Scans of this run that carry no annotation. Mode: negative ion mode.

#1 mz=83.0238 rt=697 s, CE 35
83.0238 (100), 66.9580 (2), 65.0133 (1)

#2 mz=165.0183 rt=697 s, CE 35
165.0188 (13), 149.0086 (12), 121.0283 (100), 90.9701 (14), 82.0398 (8), 79.9561 (4)

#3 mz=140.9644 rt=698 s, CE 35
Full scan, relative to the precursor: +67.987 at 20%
74.9926 (100), 63.9613 (6)

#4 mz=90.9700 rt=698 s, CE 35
90.9701 (100), 74.9896 (9), 67.9286 (1), 59.9660 (1), 51.9857 (1), 50.0024 (3)

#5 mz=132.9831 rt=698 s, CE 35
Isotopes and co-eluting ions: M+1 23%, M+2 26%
132.9832 (100), 93.0001 (1), 74.9925 (8)

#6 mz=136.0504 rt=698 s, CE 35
136.0503 (100), 133.9841 (45), 118.0398 (34), 109.0395 (39), 96.0316 (68), 95.0236 (34), 77.9643 (36), 76.9901 (43), 65.0132 (34), 63.9612 (37)

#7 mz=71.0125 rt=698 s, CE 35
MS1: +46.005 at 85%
71.0126 (100), 64.0780 (7), 64.0395 (6), 64.0374 (5), 61.9994 (5), 57.8604 (6), 50.6020 (5), 50.2486 (5), 50.0807 (5), 50.0142 (5)

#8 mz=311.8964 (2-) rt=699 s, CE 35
285.9183 (44), 273.4286 (39), 272.9282 (64), 272.4296 (35), 263.9228 (34), 251.4331 (36), 250.9328 (100), 250.4346 (39), 237.9431 (52), 237.4442 (31)

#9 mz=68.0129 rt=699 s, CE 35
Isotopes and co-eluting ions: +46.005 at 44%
68.0129 (100), 65.9973 (4), 64.0160 (1), 58.5646 (1), 56.6246 (1), 50.0024 (36)

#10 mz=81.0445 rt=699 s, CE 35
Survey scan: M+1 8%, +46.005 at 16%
81.0446 (100), 65.0133 (19), 64.0181 (4)

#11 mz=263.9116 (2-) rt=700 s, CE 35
263.9110 (22), 259.9269 (34), 251.4223 (36), 250.9220 (67), 238.4328 (23), 237.9321 (75), 225.4426 (46), 224.9424 (100), 215.9368 (41), 202.9471 (25)

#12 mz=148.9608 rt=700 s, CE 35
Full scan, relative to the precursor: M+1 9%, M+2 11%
148.9609 (100), 74.9926 (59)

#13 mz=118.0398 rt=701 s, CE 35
118.0400 (100), 100.9246 (41), 98.0233 (37), 91.0289 (44), 76.9900 (28), 76.9805 (25), 76.0389 (37), 65.0132 (38), 64.0180 (65), 50.0117 (31)

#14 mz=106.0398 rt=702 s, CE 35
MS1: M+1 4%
106.0399 (100), 103.9189 (1), 89.9022 (1), 87.9242 (1), 86.8843 (1), 79.9483 (1), 79.9252 (1), 65.0133 (16), 64.0180 (10), 59.9953 (1)

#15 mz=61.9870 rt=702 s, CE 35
61.9951 (16), 61.9871 (100)

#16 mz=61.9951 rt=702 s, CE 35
61.9951 (16), 61.9871 (100)

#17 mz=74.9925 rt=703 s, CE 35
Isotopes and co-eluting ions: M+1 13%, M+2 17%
74.9925 (100)

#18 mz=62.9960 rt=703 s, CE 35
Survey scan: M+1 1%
62.9961 (100), 60.9919 (1)

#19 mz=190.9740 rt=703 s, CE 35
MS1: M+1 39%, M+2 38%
190.9742 (100), 164.9386 (2), 150.9584 (1), 132.9833 (2), 90.9702 (1)

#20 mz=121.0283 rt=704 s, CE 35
121.0284 (100), 94.9918 (25), 94.0285 (9), 93.0333 (42), 80.0500 (6), 65.9972 (14), 61.9873 (9)

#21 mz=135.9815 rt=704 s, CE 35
135.9817 (100), 133.9845 (6), 119.1057 (5), 118.0402 (8), 106.0401 (6), 77.0130 (5), 76.9902 (9), 75.9935 (6), 67.0290 (5), 63.9612 (6)

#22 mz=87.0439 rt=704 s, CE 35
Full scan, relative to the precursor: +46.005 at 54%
87.0439 (100), 79.4778 (7), 79.4444 (7), 79.0699 (6), 76.3578 (6), 72.7205 (6), 69.6393 (7), 69.5814 (6), 69.5776 (6), 50.3767 (6)

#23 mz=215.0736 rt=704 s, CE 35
215.0735 (100), 149.1154 (12), 148.9609 (5), 147.0997 (6), 144.0079 (4), 143.9997 (5), 142.9964 (3), 93.0526 (3), 66.9648 (21), 65.9570 (10)

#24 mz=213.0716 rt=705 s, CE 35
157.0152 (9), 149.1154 (59), 147.0998 (35), 142.0040 (22), 141.0005 (19), 136.0427 (14), 93.0526 (16), 92.0493 (15), 64.9690 (100), 63.9612 (47)

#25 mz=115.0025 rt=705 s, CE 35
115.0024 (5), 74.9925 (20), 73.0396 (5), 71.0490 (7), 71.0126 (100)

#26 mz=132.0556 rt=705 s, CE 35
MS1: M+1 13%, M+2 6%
132.0556 (100), 105.0446 (36), 97.8690 (5), 93.0001 (10), 91.0289 (95), 81.0445 (26), 74.9925 (80), 67.0289 (80), 65.0132 (20), 64.0180 (10)

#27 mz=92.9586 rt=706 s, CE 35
92.9587 (100), 90.9701 (37), 76.9865 (9), 74.9895 (21), 73.0103 (72), 66.0165 (11), 65.9973 (18), 65.0385 (11), 65.0133 (44)

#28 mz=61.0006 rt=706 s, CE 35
60.9919 (100)

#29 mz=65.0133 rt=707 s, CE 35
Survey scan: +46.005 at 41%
65.0133 (100), 63.0556 (1)

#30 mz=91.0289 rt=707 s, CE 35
91.0289 (100), 76.0425 (3), 74.9895 (60), 74.0243 (4), 64.0181 (6), 50.0024 (22)

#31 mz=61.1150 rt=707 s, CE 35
60.9918 (100)

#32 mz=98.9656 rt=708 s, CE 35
79.9468 (74), 75.9140 (68), 73.0817 (71), 69.9184 (84), 67.0535 (78), 60.9919 (100)

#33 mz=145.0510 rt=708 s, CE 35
145.0512 (41), 128.0342 (41), 127.0502 (100), 125.0346 (22), 118.0398 (83), 109.0395 (42), 101.0708 (18), 101.0596 (14), 84.0441 (29), 74.0235 (17)

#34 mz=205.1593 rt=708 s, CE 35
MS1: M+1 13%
205.1592 (100), 74.9926 (1)

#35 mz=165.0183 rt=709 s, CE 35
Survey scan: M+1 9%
165.0187 (11), 149.0086 (4), 121.0284 (100), 90.9701 (7), 82.0398 (4)

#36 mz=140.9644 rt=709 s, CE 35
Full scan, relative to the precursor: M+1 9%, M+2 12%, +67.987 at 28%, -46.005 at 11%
74.9925 (100), 63.9612 (7)

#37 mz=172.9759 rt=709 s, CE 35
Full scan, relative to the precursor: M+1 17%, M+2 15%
172.9760 (83), 154.9464 (35), 133.9840 (4), 132.9833 (100), 132.0556 (7), 129.0547 (12), 91.0289 (5), 90.9701 (10), 74.9926 (50), 65.0132 (4)

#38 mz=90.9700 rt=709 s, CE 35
90.9701 (100), 74.9895 (10), 72.9880 (1), 71.0197 (1), 69.9217 (1), 64.0180 (1), 59.9661 (1), 54.0636 (1), 50.0024 (5)

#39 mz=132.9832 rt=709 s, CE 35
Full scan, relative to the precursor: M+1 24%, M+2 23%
132.9832 (100), 93.0001 (1), 74.9925 (8)

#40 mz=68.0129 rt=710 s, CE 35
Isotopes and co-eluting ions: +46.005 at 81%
68.0129 (100), 65.9973 (3), 50.0024 (36)

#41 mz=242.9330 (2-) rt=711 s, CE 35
229.9438 (33), 229.9324 (37), 223.0673 (26), 216.9536 (37), 208.4487 (63), 207.9483 (100), 195.4590 (31), 194.9588 (42), 190.0052 (28), 74.9927 (39)

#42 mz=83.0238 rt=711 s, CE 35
83.0238 (100), 68.0003 (1), 66.9580 (2), 65.0132 (1), 64.0966 (1), 58.9609 (1)

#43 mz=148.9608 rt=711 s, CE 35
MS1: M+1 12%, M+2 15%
148.9609 (100), 74.9926 (56)

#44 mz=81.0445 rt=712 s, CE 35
81.0446 (100), 65.0133 (20), 64.0181 (4)

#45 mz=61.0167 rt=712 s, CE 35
60.9919 (100)

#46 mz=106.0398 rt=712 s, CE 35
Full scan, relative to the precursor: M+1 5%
106.0398 (100), 79.0288 (1), 65.0133 (16), 64.0180 (10), 59.9952 (1)

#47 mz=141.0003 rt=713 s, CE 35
141.0006 (9), 74.9926 (100), 63.9612 (8)

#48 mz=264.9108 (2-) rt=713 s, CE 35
308.9330 (40), 290.9220 (69), 252.4216 (27), 251.9209 (64), 239.4313 (23), 238.9311 (100), 238.4323 (23), 226.4415 (33), 225.9415 (88), 216.9366 (38)

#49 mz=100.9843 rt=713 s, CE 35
96.9392 (7), 92.8723 (6), 75.9269 (8), 74.9926 (100), 60.9920 (9), 58.0732 (8), 58.0287 (20), 56.9946 (18)

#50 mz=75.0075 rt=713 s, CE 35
74.9926 (100)

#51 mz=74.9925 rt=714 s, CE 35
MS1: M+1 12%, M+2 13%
74.9925 (100)

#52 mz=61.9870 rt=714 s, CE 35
61.9951 (17), 61.9871 (100)

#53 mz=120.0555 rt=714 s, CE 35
120.0555 (100), 105.0322 (2), 94.9919 (2), 93.0332 (2), 93.0163 (2), 79.0289 (4), 69.9044 (2), 69.8826 (2), 65.0133 (2), 61.9871 (5)

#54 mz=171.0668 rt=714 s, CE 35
171.0668 (100), 148.9611 (16), 144.0558 (40), 130.0400 (19), 129.9986 (37), 127.0753 (21), 105.0446 (18), 96.9589 (12), 89.0132 (25), 65.0133 (33)

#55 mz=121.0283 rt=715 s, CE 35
121.0283 (100), 117.0349 (7), 94.9916 (22), 94.0398 (10), 94.0284 (9), 93.0334 (35), 65.9972 (17), 65.0132 (10)

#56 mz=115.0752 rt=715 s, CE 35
115.0753 (100), 74.9926 (45), 73.0394 (15), 71.0489 (14), 71.0126 (60), 68.0175 (5)

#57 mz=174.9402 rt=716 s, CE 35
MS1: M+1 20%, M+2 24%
174.9402 (12), 148.9609 (100), 148.0506 (4), 134.9808 (35), 134.0350 (7), 133.0507 (4), 132.9832 (5), 76.9901 (8), 74.9926 (30)

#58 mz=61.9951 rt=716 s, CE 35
61.9951 (17), 61.9871 (100)

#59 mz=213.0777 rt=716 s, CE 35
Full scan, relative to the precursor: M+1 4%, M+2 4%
213.0780 (100), 149.1155 (12), 147.0998 (7), 142.0041 (5), 141.0005 (4), 136.0427 (2), 93.0527 (3), 92.0493 (3), 64.9690 (23), 63.9612 (9)

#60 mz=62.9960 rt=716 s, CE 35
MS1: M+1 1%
62.9961 (100)

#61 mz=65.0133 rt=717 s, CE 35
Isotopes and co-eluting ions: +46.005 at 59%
65.0133 (100), 59.9626 (1)

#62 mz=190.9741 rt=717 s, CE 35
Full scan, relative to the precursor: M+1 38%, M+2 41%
190.9742 (100), 164.9387 (2), 150.9586 (1), 132.9833 (2), 90.9702 (1), 74.9926 (1)

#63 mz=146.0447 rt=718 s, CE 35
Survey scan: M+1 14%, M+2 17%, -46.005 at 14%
146.0450 (10), 120.1337 (3), 119.0238 (6), 105.0447 (6), 102.0548 (11), 85.0282 (100), 81.0446 (8), 65.0133 (4)

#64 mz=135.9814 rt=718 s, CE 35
135.9816 (100), 133.9841 (6), 122.1424 (4), 118.0400 (7), 106.0399 (5), 96.0317 (11), 67.0290 (4), 66.9671 (3), 65.0133 (4), 61.9390 (3)

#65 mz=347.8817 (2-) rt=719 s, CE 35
321.9030 (66), 313.4091 (73), 312.9095 (100), 312.4091 (50), 308.9125 (85), 299.9072 (50), 287.4183 (46), 286.9180 (65), 277.9131 (53), 273.9281 (67)

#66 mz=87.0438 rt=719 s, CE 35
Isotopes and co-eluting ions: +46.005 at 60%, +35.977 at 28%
87.0439 (100), 84.8644 (5), 82.4128 (5), 80.4387 (5), 72.7434 (5), 69.7063 (6), 69.6786 (6), 61.5698 (5), 57.0948 (5), 54.4133 (5)

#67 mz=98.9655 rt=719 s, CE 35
82.9528 (100), 70.0291 (75)

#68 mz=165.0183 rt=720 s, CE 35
165.0186 (11), 149.0085 (7), 121.0283 (100), 90.9701 (11), 82.0398 (7)

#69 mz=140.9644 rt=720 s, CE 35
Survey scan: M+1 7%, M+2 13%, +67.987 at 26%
74.9926 (100), 63.9612 (7)

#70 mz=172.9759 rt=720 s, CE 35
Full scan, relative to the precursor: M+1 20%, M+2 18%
172.9760 (90), 154.9464 (37), 146.0712 (4), 146.0349 (5), 132.9832 (100), 132.0555 (11), 129.0546 (11), 119.0239 (3), 90.9701 (10), 74.9925 (55)

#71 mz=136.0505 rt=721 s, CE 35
136.0506 (100), 118.0398 (32), 109.0391 (21), 106.0399 (26), 96.0314 (38), 94.0396 (28), 76.9900 (27), 75.9931 (24), 67.0290 (38), 63.9612 (28)

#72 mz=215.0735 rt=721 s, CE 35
215.0736 (100), 149.1155 (13), 148.9609 (9), 147.0999 (9), 144.0081 (4), 143.9997 (6), 142.9962 (4), 93.0528 (4), 66.9648 (24), 65.9570 (11)

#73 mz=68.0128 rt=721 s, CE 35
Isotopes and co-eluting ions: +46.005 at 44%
68.0129 (100), 65.9973 (2), 50.0024 (34)

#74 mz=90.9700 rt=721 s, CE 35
90.9701 (100), 74.9895 (10), 50.0024 (5)

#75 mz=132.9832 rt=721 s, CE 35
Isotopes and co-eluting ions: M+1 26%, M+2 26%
132.9832 (100), 106.0397 (1), 93.0001 (2), 91.0289 (1), 74.9925 (8), 65.0132 (1)

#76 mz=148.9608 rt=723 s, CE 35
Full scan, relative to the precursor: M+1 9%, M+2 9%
148.9610 (100), 106.0398 (2), 74.9926 (56)

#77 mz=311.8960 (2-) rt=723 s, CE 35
285.9185 (58), 272.9282 (94), 272.4288 (46), 263.9229 (48), 251.4328 (55), 250.9325 (100), 250.4342 (62), 246.9475 (40), 237.9430 (83), 237.4442 (35)

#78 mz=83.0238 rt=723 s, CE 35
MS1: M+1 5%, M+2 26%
83.0238 (100), 68.9160 (1), 68.0004 (1), 66.9580 (2), 65.0134 (1)

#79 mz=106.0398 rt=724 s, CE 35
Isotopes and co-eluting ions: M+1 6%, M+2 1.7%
106.0399 (100), 79.0289 (1), 65.0133 (13), 64.0181 (10), 59.9953 (1)

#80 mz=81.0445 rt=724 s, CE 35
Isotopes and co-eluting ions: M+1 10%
81.0445 (100), 65.0133 (18), 64.0180 (5)

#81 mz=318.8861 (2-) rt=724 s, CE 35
310.9532 (24), 310.9309 (28), 292.9230 (39), 292.9064 (27), 288.9337 (28), 279.9154 (43), 270.9129 (31), 266.9412 (100), 257.9227 (43), 244.9330 (45)

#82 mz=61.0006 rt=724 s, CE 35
60.9918 (100)

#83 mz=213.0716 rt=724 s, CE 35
157.0152 (10), 149.1154 (57), 147.0998 (31), 142.0041 (24), 141.0005 (18), 136.0426 (14), 93.0527 (16), 92.0493 (15), 64.9690 (100), 63.9612 (47)

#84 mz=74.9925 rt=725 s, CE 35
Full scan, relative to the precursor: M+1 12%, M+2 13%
74.9925 (100)

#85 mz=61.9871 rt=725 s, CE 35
61.9951 (19), 61.9871 (100)

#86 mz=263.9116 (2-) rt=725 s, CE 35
263.9116 (22), 259.9267 (42), 251.4223 (25), 250.9222 (73), 238.4326 (43), 237.9321 (100), 228.9269 (31), 225.4430 (35), 224.9424 (94), 215.9373 (46)

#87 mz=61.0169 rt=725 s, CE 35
60.9919 (100)

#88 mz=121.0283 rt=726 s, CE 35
121.0283 (100), 106.1282 (8), 106.1107 (8), 94.9917 (18), 93.0336 (48), 79.0288 (9), 65.9973 (23)

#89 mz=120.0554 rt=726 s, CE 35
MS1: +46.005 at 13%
120.0556 (100), 108.1129 (2), 103.9618 (1), 79.0289 (2), 75.9918 (1), 75.8848 (2), 65.9970 (1), 65.0133 (2), 61.9871 (6), 59.0525 (1)

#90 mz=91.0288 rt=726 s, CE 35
91.0289 (100), 74.9895 (39), 64.0181 (5), 59.9661 (5), 50.0024 (22)

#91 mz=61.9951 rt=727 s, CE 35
61.9951 (19), 61.9871 (100)

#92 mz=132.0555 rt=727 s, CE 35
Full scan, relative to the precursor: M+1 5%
132.0557 (92), 105.0446 (35), 93.0000 (5), 91.0289 (100), 81.0446 (20), 74.9926 (50), 67.0289 (71), 65.0133 (12), 64.0181 (5), 50.0024 (4)

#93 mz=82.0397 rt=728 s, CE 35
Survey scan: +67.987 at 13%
82.0398 (100), 66.0085 (7), 65.9973 (15), 64.0181 (8)

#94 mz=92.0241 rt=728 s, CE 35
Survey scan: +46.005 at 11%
92.0241 (80), 65.0133 (100), 50.0024 (7)

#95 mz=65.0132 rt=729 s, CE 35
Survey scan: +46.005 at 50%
65.0133 (100), 64.9690 (1), 64.0054 (2)

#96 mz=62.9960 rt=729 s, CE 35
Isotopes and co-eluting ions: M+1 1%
62.9961 (100), 60.9919 (1)

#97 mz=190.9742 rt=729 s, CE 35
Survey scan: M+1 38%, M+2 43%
190.9742 (100), 164.9386 (2), 150.9585 (1), 132.9832 (2), 90.9701 (1)

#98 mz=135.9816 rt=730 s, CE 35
135.9816 (100), 133.9839 (7), 127.1407 (5), 118.0397 (6), 109.0392 (6), 96.0315 (10), 76.9902 (6), 75.9934 (6), 65.0134 (5), 63.9612 (8)

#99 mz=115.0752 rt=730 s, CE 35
115.0752 (100), 111.1334 (4), 108.1288 (4), 89.0132 (9), 83.8768 (6), 74.9925 (41), 73.0395 (16), 71.0490 (14), 71.0125 (11)

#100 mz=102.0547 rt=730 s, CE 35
102.0548 (100), 77.1079 (5), 75.9934 (7), 75.9238 (5), 74.9925 (15), 74.0235 (5), 73.0283 (33), 66.0060 (4), 57.8948 (4)

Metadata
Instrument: Q Exactive
Treatment: 13C7,15N-labelled homarine
Material: marine particulate matter on filter
Latitude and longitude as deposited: 48.15 N, 123.01 W
Time: 0 hours
Setting: Puget Sound seawater, 8 m depth, summer
Dose: 90 nM
Method: HILIC negative mode DDA
Data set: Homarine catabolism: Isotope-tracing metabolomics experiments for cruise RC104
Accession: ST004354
